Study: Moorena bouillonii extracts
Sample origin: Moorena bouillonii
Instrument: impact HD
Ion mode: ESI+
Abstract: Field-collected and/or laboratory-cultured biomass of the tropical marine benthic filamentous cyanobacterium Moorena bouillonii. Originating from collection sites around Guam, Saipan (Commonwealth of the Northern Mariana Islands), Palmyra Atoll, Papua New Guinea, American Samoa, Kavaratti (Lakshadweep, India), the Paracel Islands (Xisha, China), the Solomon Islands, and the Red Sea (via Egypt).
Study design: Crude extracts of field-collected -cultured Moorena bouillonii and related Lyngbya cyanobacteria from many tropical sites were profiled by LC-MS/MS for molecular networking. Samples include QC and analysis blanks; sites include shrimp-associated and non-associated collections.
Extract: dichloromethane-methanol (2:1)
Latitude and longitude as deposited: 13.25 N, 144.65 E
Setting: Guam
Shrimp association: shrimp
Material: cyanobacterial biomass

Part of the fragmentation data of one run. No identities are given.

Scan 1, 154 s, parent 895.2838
(140.0826;10);(171.9853;6);(196.0232;10);(200.1093;6);(214.0361;11);(367.0341;7);(424.0898;7);(591.0759;9);(593.0748;7);(594.1934;5);(782.2570;5);(804.2405;100);(805.2424;20);(806.2037;5);(818.2343;8);(820.2324;6);(840.2168;26);(864.2628;79);(865.2656;16);(878.2545;13);(879.2573;6);(880.2561;11)

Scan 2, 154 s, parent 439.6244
(81.0009;5);(107.0573;47);(140.0829;25);(143.0378;13);(153.0668;6);(153.9727;10);(158.0943;14);(171.0367;6);(171.9855;44);(178.0128;6);(196.0231;64);(197.0269;8);(214.0352;100);(215.0381;13);(216.0318;6);(228.1451;10);(349.0221;6);(367.0344;37);(368.0347;10);(369.0283;5);(385.0450;17);(399.1514;7)

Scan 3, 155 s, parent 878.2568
(140.0826;84);(158.0945;17);(171.9854;58);(196.0237;96);(200.1096;38);(207.0155;24);(214.0358;100);(367.0329;54);(385.0448;21);(519.0188;26);(555.1010;19);(591.0784;56);(593.0765;40);(594.1931;37);(636.2042;18);(710.1953;17);(746.1770;18);(782.2588;33);(818.2350;42);(819.2383;18);(820.2335;35);(878.2568;38)

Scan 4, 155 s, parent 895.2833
(140.0828;11);(171.9859;7);(196.0239;9);(200.1102;5);(214.0350;8);(367.0330;9);(424.0892;5);(591.0778;10);(593.0746;7);(594.1938;6);(782.2618;5);(804.2397;100);(805.2437;20);(818.2362;9);(820.2293;5);(840.2161;32);(841.2174;6);(864.2614;76);(865.2657;16);(878.2573;15);(879.2634;7);(880.2556;12)

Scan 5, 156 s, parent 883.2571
(140.0822;78);(171.9850;54);(196.0241;82);(200.1093;33);(209.0131;19);(214.0358;100);(367.0333;45);(385.0449;18);(521.0163;28);(593.0767;63);(594.0781;18);(594.1926;28);(595.0758;18);(595.1955;15);(748.1738;23);(784.2562;28);(808.1949;17);(820.2324;46);(821.2372;21);(822.2314;18);(880.2546;40);(881.2590;19)

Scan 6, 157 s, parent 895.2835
(140.0826;10);(171.9853;7);(196.0245;10);(200.1088;7);(214.0359;11);(367.0341;8);(424.0913;6);(591.0787;11);(593.0751;7);(594.1950;7);(782.2582;5);(804.2399;100);(805.2450;19);(818.2379;7);(820.2388;7);(840.2180;31);(841.2194;5);(864.2635;83);(865.2665;16);(878.2567;17);(879.2603;7);(880.2531;12)

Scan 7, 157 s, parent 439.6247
(107.0573;38);(108.0587;6);(117.0417;6);(135.0548;7);(140.0824;32);(143.0389;10);(153.0684;9);(153.9728;8);(158.0939;11);(171.9848;41);(178.0142;8);(196.0236;61);(214.0355;100);(215.0423;13);(216.0331;7);(228.1420;9);(289.0830;7);(311.0972;6);(367.0348;35);(368.0346;10);(385.0448;24);(399.1488;8)

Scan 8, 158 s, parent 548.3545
(100.0810;3);(129.0415;3);(131.0603;3);(164.0841;3);(168.0743;5);(257.0351;3);(306.1943;11);(307.1959;4);(311.1812;5);(400.2768;4);(428.2724;57);(429.2710;10);(460.2989;15);(493.9868;4);(516.3290;41);(517.3282;13);(518.3043;4);(545.3257;3);(546.3380;34);(548.3541;100)

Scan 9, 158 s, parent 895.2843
(140.0830;9);(171.9861;6);(196.0241;9);(200.1090;5);(214.0358;11);(367.0328;8);(424.0882;7);(591.0782;8);(593.0761;6);(804.2397;100);(805.2449;21);(806.2062;5);(818.2352;8);(820.2370;6);(840.2174;25);(841.2285;5);(864.2620;73);(865.2645;15);(878.2567;10);(879.2595;6);(880.2545;10);(881.2595;5)

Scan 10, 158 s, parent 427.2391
(82.9774;3);(117.0443;4);(121.0374;7);(123.0923;4);(129.0429;3);(131.0610;3);(133.0759;3);(135.0899;3);(147.0916;3);(156.0322;4);(156.0765;5);(157.0181;14);(158.0238;3);(159.0157;7);(159.0919;3);(162.0682;3);(197.1122;3);(271.0715;5);(307.1914;15);(367.2164;100);(368.2184;29);(369.2230;6)

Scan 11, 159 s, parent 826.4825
(86.0646;7);(114.0647;10);(116.0430;15);(142.0619;36);(168.0813;8);(199.1255;20);(229.1384;12);(270.1921;28);(331.1390;10);(359.1340;28);(383.2846;100);(384.2866;30);(444.1901;72);(445.1924;21);(468.3377;13);(513.2745;9);(557.2775;36);(558.2815;11);(580.3183;8);(598.3254;6);(711.4160;7);(826.4803;25)

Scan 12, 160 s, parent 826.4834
(114.0638;9);(116.0430;17);(137.1072;6);(142.0620;40);(168.0800;6);(199.1255;27);(229.1383;18);(270.1932;36);(331.1395;10);(359.1334;30);(360.1364;5);(383.2828;100);(384.2857;21);(444.1905;63);(445.1941;19);(446.1932;5);(468.3385;11);(513.2755;7);(557.2786;37);(558.2809;13);(598.3317;7);(826.4827;19)

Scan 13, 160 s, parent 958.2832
(196.0223;3);(335.1177;3);(407.0702;2);(424.0925;2);(426.0936;2);(844.2773;5);(862.2864;26);(863.2898;15);(864.2778;11);(865.2778;6);(878.3004;2);(898.2574;12);(899.2687;5);(900.2542;12);(901.2599;4);(902.2479;6);(920.2775;2);(922.3062;35);(923.3074;12);(924.3035;16);(925.3132;6);(958.2805;100)

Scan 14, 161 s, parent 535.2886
(139.0842;2);(195.0980;3);(276.1793;7);(372.2072;3);(380.1641;2);(392.1709;3);(403.2839;2);(408.1851;100);(409.1880;22);(410.1827;36);(411.1874;6);(462.2809;3);(533.3460;2);(535.2885;58)

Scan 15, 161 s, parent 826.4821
(86.0655;7);(114.0641;11);(116.0436;18);(142.0618;39);(168.0805;8);(182.0434;7);(199.1251;29);(229.1380;19);(270.1932;33);(331.1381;11);(359.1341;33);(360.1360;8);(383.2827;100);(384.2863;25);(444.1897;65);(445.1922;21);(468.3393;13);(513.2777;7);(557.2794;35);(558.2802;14);(598.3320;10);(826.4819;21)

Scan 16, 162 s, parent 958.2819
(335.1109;4);(424.0901;3);(535.2878;2);(653.1263;4);(676.2296;3);(818.2780;4);(844.2792;3);(862.2844;35);(863.2803;11);(864.2906;17);(865.2892;6);(898.2623;12);(899.2708;6);(900.2620;11);(901.2534;6);(902.2533;4);(920.2939;3);(922.3063;28);(923.3045;16);(924.3073;14);(925.3089;10);(958.2812;100)

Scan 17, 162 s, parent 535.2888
(194.0592;6);(252.1089;3);(276.1794;6);(308.1351;16);(324.1207;3);(330.1948;5);(344.2063;3);(349.2131;2);(372.2072;2);(380.1600;18);(381.1655;4);(405.2151;3);(408.1846;100);(409.1865;26);(410.1825;30);(411.1859;4);(444.2685;10);(462.2756;18);(463.2828;3);(516.2855;4);(533.3345;3);(535.2904;59)

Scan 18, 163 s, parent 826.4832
(114.0636;9);(116.0437;20);(142.0621;41);(156.0791;10);(168.0793;11);(182.0432;11);(199.1255;65);(229.1386;20);(270.1931;41);(331.1382;14);(359.1346;40);(360.1364;10);(383.2823;100);(384.2852;25);(430.1718;10);(444.1885;67);(445.1934;18);(468.3379;19);(513.2748;10);(557.2763;50);(558.2814;16);(826.4801;26)

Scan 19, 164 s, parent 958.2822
(194.0074;2);(407.0612;2);(425.0926;2);(609.2455;2);(818.2947;2);(862.2855;34);(863.2875;19);(864.2847;15);(865.2883;9);(880.3074;2);(898.2571;11);(899.2564;5);(900.2540;6);(901.2502;3);(920.3076;3);(922.3083;38);(923.3067;14);(924.3088;17);(925.3068;9);(955.5720;2);(958.2834;100)

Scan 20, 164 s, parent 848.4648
(164.0871;1);(186.0425;1);(398.3020;1);(448.1902;1);(449.1866;1);(450.1918;1);(470.1761;1);(534.3021;1);(576.2870;1);(579.2609;4);(580.2652;2);(694.3258;13);(695.3253;6);(696.3290;2);(845.4951;2);(846.5044;1);(848.4659;100)

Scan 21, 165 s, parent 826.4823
(116.0432;19);(128.0813;11);(142.0620;28);(156.0796;19);(171.1282;11);(199.1255;100);(200.1293;12);(229.1388;13);(270.1925;34);(331.1369;16);(359.1338;40);(383.2830;70);(384.2848;16);(397.2971;11);(430.1734;25);(444.1900;42);(445.1933;12);(468.3385;22);(513.2742;11);(557.2783;49);(558.2802;17);(826.4799;24)

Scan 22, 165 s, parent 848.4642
(470.1645;1);(579.2649;3);(580.2634;2);(597.2646;1);(694.3288;16);(695.3295;6);(696.3308;2);(845.4811;1);(848.4642;100)

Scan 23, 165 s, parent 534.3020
(194.0609;10);(227.0718;2);(308.1349;34);(309.1385;5);(324.1318;12);(325.1360;3);(330.1948;19);(331.1970;3);(348.2028;5);(380.1594;34);(381.1679;6);(408.1836;24);(409.1882;4);(410.1814;6);(444.2686;11);(445.2694;4);(462.2780;36);(463.2831;12);(464.2846;3);(516.2916;11);(517.2915;3);(534.3013;100)

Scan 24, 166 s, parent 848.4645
(430.1761;1);(470.1698;2);(534.2973;1);(579.2606;3);(580.2681;2);(597.2625;1);(694.3256;17);(695.3278;7);(696.3306;2);(697.3280;1);(848.4655;100)

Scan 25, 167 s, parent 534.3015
(176.0492;2);(194.0590;8);(227.0724;2);(308.1357;32);(309.1406;4);(324.1317;10);(325.1327;3);(330.1945;16);(331.1979;4);(348.2055;7);(380.1596;36);(381.1630;7);(408.1870;8);(410.1815;2);(444.2666;13);(445.2688;5);(462.2788;38);(463.2833;10);(464.2833;2);(516.2917;12);(517.2926;4);(534.3015;100)

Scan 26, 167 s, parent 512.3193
(70.0312;11);(95.0546;12);(109.0728;30);(114.0281;12);(116.0433;8);(123.0906;15);(137.0722;5);(164.0861;8);(165.1422;56);(166.1457;9);(175.1281;9);(193.1385;19);(262.2036;36);(263.2050;6);(290.1996;5);(300.1315;24);(302.1488;100);(303.1524;15);(422.2885;6);(494.3077;68);(495.3108;24);(496.3110;5)

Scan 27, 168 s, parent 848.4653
(452.1597;1);(470.1702;1);(579.2609;4);(580.2606;1);(581.2585;1);(597.2739;1);(694.3266;18);(695.3293;8);(696.3347;2);(846.4506;1);(848.4649;100)

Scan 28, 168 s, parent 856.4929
(100.0832;9);(116.0433;9);(121.0380;11);(156.0795;15);(183.1288;17);(199.1250;11);(211.1265;38);(229.1376;11);(243.1550;16);(270.1926;29);(359.1341;11);(397.2991;100);(398.3017;25);(430.1741;9);(442.1749;32);(443.1763;10);(460.1847;15);(513.2750;8);(569.2784;22);(596.3169;7);(838.4847;14);(856.4915;9)

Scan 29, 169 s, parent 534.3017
(176.0455;2);(194.0603;14);(227.0711;2);(252.1039;1);(281.0878;2);(308.1350;36);(309.1399;4);(324.1321;15);(325.1333;2);(330.1946;16);(331.1961;5);(348.2089;6);(380.1595;39);(381.1652;7);(408.1844;3);(444.2669;16);(445.2714;4);(462.2784;40);(463.2831;11);(516.2906;11);(517.2941;5);(534.3021;100)

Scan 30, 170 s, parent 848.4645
(470.1721;1);(579.2606;5);(580.2584;1);(581.2658;1);(597.2682;1);(694.3264;18);(695.3316;6);(696.3299;2);(697.3323;1);(848.4648;100)
